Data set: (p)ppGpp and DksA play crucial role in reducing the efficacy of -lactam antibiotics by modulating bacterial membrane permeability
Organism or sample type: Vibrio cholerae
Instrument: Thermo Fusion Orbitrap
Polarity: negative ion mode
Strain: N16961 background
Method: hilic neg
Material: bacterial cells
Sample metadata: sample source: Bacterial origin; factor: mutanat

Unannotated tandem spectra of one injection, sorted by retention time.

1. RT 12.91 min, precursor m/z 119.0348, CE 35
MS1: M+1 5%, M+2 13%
59.0135 / 1000

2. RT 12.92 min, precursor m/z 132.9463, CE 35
59.0135 / 1000; 115.0029 / 230; 93.3640 / 158; 97.8821 / 151; 52.3018 / 143; 51.2881 / 142; 74.6105 / 136; 100.3358 / 130

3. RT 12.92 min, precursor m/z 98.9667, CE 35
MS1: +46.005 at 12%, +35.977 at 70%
60.9926 / 1000; 59.0133 / 656; 60.2374 / 228; 67.6605 / 226; 96.0725 / 222; 88.6188 / 200

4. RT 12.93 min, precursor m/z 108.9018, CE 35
84.3331 / 1000; 56.7851 / 921; 68.1945 / 840; 77.9867 / 812; 106.2281 / 775; 96.4643 / 764; 61.7993 / 758; 57.4747 / 748; 67.0299 / 737; 81.9436 / 731; 55.4245 / 721; 57.7608 / 718; 86.2046 / 712; 55.2862 / 676

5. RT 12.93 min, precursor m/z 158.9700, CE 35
59.0135 / 1000; 61.0176 / 55; 60.0168 / 34

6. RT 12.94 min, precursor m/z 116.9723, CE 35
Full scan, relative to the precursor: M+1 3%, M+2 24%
59.0134 / 1000; 73.0289 / 452; 68.9592 / 294; 114.0226 / 276

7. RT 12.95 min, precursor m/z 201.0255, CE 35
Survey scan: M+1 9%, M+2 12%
59.0135 / 1000; 102.8878 / 141; 173.9580 / 130; 69.0799 / 129; 95.0155 / 123; 113.1204 / 118; 127.0086 / 112; 102.1258 / 104

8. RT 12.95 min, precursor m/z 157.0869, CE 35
59.0135 / 1000

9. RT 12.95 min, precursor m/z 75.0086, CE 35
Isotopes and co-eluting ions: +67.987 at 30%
75.0082 / 1000

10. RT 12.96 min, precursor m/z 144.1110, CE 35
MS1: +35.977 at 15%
61.9879 / 1000; 60.0168 / 644; 85.4616 / 418; 76.6787 / 401; 51.1817 / 401; 79.1199 / 384; 51.0866 / 376; 67.7273 / 360; 109.5973 / 339

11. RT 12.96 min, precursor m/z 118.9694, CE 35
59.0135 / 1000

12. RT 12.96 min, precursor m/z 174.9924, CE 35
59.0136 / 1000; 132.9812 / 250; 131.3056 / 174; 56.5545 / 171; 63.2039 / 159; 51.2480 / 156; 77.7262 / 155; 117.8576 / 154; 70.2314 / 150; 75.1369 / 148; 80.8061 / 145; 102.6827 / 143; 78.7325 / 140

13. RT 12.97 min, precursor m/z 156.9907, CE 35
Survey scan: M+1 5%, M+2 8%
59.0135 / 1000

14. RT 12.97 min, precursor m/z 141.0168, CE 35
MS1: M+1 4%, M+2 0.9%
59.0135 / 1000

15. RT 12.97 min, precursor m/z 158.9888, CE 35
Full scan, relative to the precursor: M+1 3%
59.0135 / 1000; 61.0176 / 48; 60.0167 / 23

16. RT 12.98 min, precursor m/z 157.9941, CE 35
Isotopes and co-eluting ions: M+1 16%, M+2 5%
59.0135 / 1000; 60.0169 / 279

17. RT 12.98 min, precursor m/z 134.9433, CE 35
59.0134 / 1000; 107.0359 / 539; 99.9252 / 446; 56.9558 / 379

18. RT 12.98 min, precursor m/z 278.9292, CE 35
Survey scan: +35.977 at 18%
59.0135 / 1000; 173.5448 / 213; 258.5808 / 177; 129.0385 / 154; 90.4511 / 152; 66.9557 / 145; 116.2251 / 141; 176.6612 / 131; 87.7654 / 130; 91.6843 / 130

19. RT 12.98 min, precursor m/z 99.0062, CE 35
60.9926 / 1000; 59.0134 / 592; 75.9975 / 223; 80.2296 / 216; 84.1657 / 209; 60.5658 / 206; 84.2990 / 200; 55.4893 / 198; 57.6065 / 191

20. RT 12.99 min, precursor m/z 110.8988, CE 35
68.0135 / 1000; 68.3415 / 951; 86.5484 / 855; 61.6688 / 841; 69.1440 / 839; 79.9226 / 776; 71.2087 / 722

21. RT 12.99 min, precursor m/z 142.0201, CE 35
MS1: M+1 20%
59.0135 / 1000; 60.0168 / 236; 68.0247 / 44; 53.0155 / 44; 70.0775 / 41; 86.0622 / 40; 109.9132 / 38; 95.9245 / 34

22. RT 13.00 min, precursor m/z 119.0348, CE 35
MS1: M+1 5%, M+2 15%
59.0135 / 1000

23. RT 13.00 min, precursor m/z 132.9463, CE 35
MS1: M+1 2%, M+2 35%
59.0135 / 1000; 76.9226 / 222; 118.2248 / 217; 65.0516 / 210; 89.6238 / 209; 64.8245 / 180; 65.7131 / 175; 54.7184 / 170; 68.1794 / 166; 53.5225 / 165

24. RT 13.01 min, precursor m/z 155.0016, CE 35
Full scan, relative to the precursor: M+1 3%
59.0135 / 1000; 76.9695 / 23

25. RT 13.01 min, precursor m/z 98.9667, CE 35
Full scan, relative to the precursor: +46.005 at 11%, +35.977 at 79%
59.0134 / 1000; 60.9926 / 914; 50.6222 / 241; 74.2206 / 218; 50.1554 / 206; 53.7374 / 201; 69.3140 / 201; 63.1293 / 187

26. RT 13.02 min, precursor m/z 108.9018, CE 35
66.0046 / 1000; 50.6843 / 811; 57.8624 / 752; 87.6564 / 741; 69.8829 / 740; 91.2616 / 740; 67.9563 / 732

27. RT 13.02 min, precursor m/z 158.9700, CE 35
59.0135 / 1000; 61.0176 / 66; 60.0168 / 40; 60.9927 / 25

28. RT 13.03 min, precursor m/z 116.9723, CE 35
59.0134 / 1000; 73.0290 / 584; 63.5943 / 258; 99.9250 / 258

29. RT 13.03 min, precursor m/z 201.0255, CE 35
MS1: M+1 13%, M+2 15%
59.0135 / 1000; 186.2119 / 122; 158.8628 / 104; 187.2108 / 102; 75.9073 / 95

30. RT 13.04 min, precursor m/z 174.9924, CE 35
59.0135 / 1000; 124.5365 / 234; 52.9286 / 222; 115.5300 / 197; 57.2508 / 195; 59.4268 / 194; 80.1516 / 189; 152.9325 / 187; 118.5538 / 185; 80.7640 / 184; 84.6539 / 179; 103.8109 / 178

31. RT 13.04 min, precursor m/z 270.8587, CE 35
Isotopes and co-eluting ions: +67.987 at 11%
173.5436 / 1000; 60.3769 / 604; 117.7949 / 518; 158.1914 / 518; 72.6395 / 512; 146.4483 / 488; 158.3621 / 485; 114.1562 / 474; 73.7492 / 459; 166.2969 / 414

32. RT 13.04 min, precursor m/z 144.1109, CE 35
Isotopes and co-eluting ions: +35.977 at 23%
61.9877 / 1000; 94.0208 / 729; 60.0166 / 715; 121.0613 / 658; 95.1238 / 574

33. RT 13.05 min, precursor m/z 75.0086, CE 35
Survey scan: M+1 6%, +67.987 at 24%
61.4790 / 1000; 56.3750 / 746

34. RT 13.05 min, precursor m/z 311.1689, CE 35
311.1686 / 1000; 183.0117 / 275; 59.0135 / 271; 53.8928 / 132; 151.9121 / 125; 280.1693 / 113; 121.8501 / 105; 119.8452 / 95; 123.8382 / 93

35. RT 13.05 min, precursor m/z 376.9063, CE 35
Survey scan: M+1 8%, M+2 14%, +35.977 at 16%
59.0133 / 1000; 141.0163 / 561; 258.7758 / 357; 149.9865 / 302; 247.1176 / 285; 287.2347 / 264; 197.9664 / 248; 52.8975 / 243; 92.9828 / 233

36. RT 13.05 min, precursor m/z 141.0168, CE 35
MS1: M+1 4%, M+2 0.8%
59.0135 / 1000

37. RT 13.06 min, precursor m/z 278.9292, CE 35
59.0135 / 1000; 141.0165 / 198; 118.1352 / 145; 199.0881 / 119; 240.9933 / 114; 230.8197 / 113; 250.9449 / 109; 167.8195 / 109

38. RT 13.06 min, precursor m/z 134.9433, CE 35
59.0134 / 1000; 81.9799 / 560; 112.1165 / 553

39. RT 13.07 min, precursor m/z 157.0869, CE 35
59.0135 / 1000

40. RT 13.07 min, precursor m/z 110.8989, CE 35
55.8597 / 1000; 106.3423 / 981; 52.2514 / 975; 51.4955 / 912; 52.0426 / 847

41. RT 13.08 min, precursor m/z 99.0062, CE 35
60.9926 / 1000; 59.0133 / 849; 95.0118 / 281; 59.9899 / 256

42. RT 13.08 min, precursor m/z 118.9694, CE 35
59.0135 / 1000

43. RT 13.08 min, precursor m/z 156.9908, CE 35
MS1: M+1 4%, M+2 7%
59.0135 / 1000

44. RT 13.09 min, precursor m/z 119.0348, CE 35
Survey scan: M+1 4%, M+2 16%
59.0135 / 1000

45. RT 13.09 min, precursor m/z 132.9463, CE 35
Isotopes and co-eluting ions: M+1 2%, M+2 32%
59.0134 / 1000; 98.8326 / 181; 65.4781 / 151

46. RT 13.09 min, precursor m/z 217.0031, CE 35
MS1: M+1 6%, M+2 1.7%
59.0135 / 1000; 174.9917 / 284; 173.5551 / 106; 161.6578 / 71; 62.6883 / 68; 121.4505 / 67; 151.1575 / 64; 153.5973 / 62; 138.3894 / 60; 82.5101 / 58; 79.4710 / 58; 90.2723 / 57; 91.7955 / 56

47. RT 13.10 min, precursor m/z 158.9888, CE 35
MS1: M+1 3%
59.0135 / 1000; 61.0176 / 48; 60.0169 / 36

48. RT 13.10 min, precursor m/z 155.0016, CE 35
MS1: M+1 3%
59.0135 / 1000; 76.9697 / 25

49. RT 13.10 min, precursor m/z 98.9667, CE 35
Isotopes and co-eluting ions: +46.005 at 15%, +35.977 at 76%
60.9926 / 1000; 59.0133 / 875; 87.9051 / 375; 66.0751 / 266

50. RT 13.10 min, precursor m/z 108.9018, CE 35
107.0814 / 1000; 106.3109 / 895; 107.0283 / 810; 69.3769 / 757; 58.7037 / 733; 57.8263 / 728

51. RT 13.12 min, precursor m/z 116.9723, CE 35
59.0133 / 1000; 73.0291 / 506; 56.0861 / 435; 82.9274 / 358; 60.0036 / 333; 67.0396 / 312
